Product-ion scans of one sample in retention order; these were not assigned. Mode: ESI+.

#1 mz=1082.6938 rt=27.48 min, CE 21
1082.6925 100 / 843.5449 7 / 787.4786 18 / 731.4146 33 / 729.2910 12 / 675.3505 27 / 619.2883 20 / 563.2267 27 / 410.1166 5 / 219.1739 5

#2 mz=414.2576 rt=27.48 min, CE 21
302.1446 100 / 301.1411 52 / 189.0158 16

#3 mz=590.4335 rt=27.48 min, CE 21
590.4327 22 / 450.9420 9 / 319.2650 7 / 102.1277 100

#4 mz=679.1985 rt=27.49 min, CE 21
679.2001 50 / 596.5593 6 / 571.9526 6 / 413.2981 9 / 413.2659 100 / 385.2512 6 / 318.1230 7 / 301.1431 7 / 164.1001 6 / 105.1404 6

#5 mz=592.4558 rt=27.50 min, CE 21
355.4427 90 / 259.1647 100 / 188.5944 86 / 116.1694 93 / 95.2805 87

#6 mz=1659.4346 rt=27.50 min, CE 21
1064.6970 70 / 724.2316 74 / 502.4469 75 / 369.1762 58 / 348.7211 61 / 275.1791 65 / 234.4946 60 / 202.0887 100 / 166.3351 59 / 161.7261 65

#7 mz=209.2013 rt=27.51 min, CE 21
209.2011 100 / 191.0700 1 / 167.0338 4 / 150.0263 1 / 149.0233 29

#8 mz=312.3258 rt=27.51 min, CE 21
312.3259 100 / 287.6975 1 / 234.9731 1 / 165.1605 1

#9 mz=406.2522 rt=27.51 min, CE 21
406.2527 100 / 207.0101 7 / 205.0851 8 / 157.8104 7 / 89.8971 9 / 63.9288 7

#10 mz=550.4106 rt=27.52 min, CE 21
414.2692 100 / 393.1815 51 / 388.0265 49 / 302.0603 52 / 280.8758 52 / 208.8844 54 / 112.9274 61 / 95.0243 59 / 80.9480 67

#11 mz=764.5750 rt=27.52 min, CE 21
764.5752 22 / 651.6992 7 / 413.2658 20 / 401.9716 7 / 272.6982 8 / 202.0887 11 / 102.1277 100

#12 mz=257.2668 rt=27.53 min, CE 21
257.2668 100 / 195.0129 2 / 160.1261 1 / 90.0321 1

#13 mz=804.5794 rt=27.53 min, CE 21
415.2729 1 / 414.2695 92 / 413.2661 100 / 302.1446 2 / 301.1414 3

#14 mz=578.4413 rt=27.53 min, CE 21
550.4455 52 / 405.3213 58 / 251.2093 57 / 228.8720 59 / 136.8983 55 / 129.8455 62 / 88.1121 100 / 80.9069 60

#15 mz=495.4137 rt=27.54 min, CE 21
287.2593 11 / 244.2388 12 / 190.9073 11 / 149.1298 10 / 106.0724 11 / 103.1312 36 / 102.1276 100 / 86.9925 11

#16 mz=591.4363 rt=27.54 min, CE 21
591.4366 28 / 515.4376 9 / 389.3932 9 / 372.4241 10 / 287.7965 10 / 187.9270 9 / 161.2036 9 / 103.1313 13 / 102.1277 100 / 69.0124 9

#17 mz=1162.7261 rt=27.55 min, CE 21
994.2451 100 / 978.9353 87 / 593.3143 84 / 427.3258 82 / 297.7540 67 / 279.7903 77 / 152.9653 72

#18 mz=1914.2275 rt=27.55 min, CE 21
1479.3342 100 / 1159.4568 92 / 423.0753 87 / 238.2245 78 / 172.3210 76 / 166.5678 88

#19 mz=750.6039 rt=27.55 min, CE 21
624.4325 9 / 438.1607 9 / 413.2663 51 / 206.0786 9 / 187.8874 8 / 89.0518 8 / 88.1120 100

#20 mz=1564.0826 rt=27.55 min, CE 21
1432.4701 100 / 1358.5553 86 / 1319.2928 89 / 851.5541 90 / 793.8116 97 / 749.9846 86 / 510.0042 84 / 323.5153 89 / 218.5131 76 / 215.2402 81

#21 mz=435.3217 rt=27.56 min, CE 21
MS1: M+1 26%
258.0376 89 / 174.8005 96 / 117.9016 100 / 90.0912 95 / 87.1006 78 / 52.9195 88

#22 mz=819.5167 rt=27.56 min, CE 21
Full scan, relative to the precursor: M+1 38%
798.8174 21 / 433.2211 19 / 429.2397 100 / 379.7466 17 / 106.9394 17

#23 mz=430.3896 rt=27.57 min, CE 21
430.3888 27 / 327.6517 6 / 300.3499 7 / 274.2212 7 / 233.1538 6 / 175.8011 6 / 158.9640 100 / 97.0922 6 / 64.9774 10 / 60.0808 52

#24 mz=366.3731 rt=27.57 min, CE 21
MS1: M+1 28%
366.3729 100 / 284.2947 9

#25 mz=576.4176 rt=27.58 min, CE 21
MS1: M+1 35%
220.8121 4 / 158.9641 5 / 137.1216 4 / 101.9547 4 / 89.1153 10 / 88.1120 100 / 77.0478 4

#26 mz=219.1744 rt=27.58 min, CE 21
219.1743 100 / 109.0877 2 / 96.9975 2 / 63.9454 2 / 55.9868 2

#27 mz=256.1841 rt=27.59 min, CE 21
256.1840 100 / 194.0092 7

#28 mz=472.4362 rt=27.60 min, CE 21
409.8201 21 / 228.8219 21 / 123.8767 20 / 102.1277 100 / 80.9479 27 / 79.9041 21

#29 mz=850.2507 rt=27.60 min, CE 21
850.2521 86 / 741.5010 26 / 657.7051 28 / 644.9036 26 / 469.4190 26 / 418.3859 30 / 371.1018 28 / 355.0699 100 / 299.0604 26 / 202.0600 34

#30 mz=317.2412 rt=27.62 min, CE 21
256.9733 25 / 200.0694 22 / 102.1277 100 / 90.9342 26 / 59.0263 26 / 57.0286 21

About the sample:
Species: Homo sapiens; human cytomegalovirus
Instrument: Thermo Orbitrap Exploris 240
Preparation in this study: Cells scraped in cold 50% methanol, two chloroform extractions, dried under nitrogen, resuspended in chloroform:methanol:isopropanol 1:1:1. Reversed-phase Kinetex C18 LC, Orbitrap Exploris 240, positive mode.
Sample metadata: method: positive mode, reversed phase C18; treatment: HCMV infection with vehicle (water); strain: primary human foreskin fibroblasts (HFF); time: 72 hours post infection; material: cultured primary fibroblast cells
Dataset: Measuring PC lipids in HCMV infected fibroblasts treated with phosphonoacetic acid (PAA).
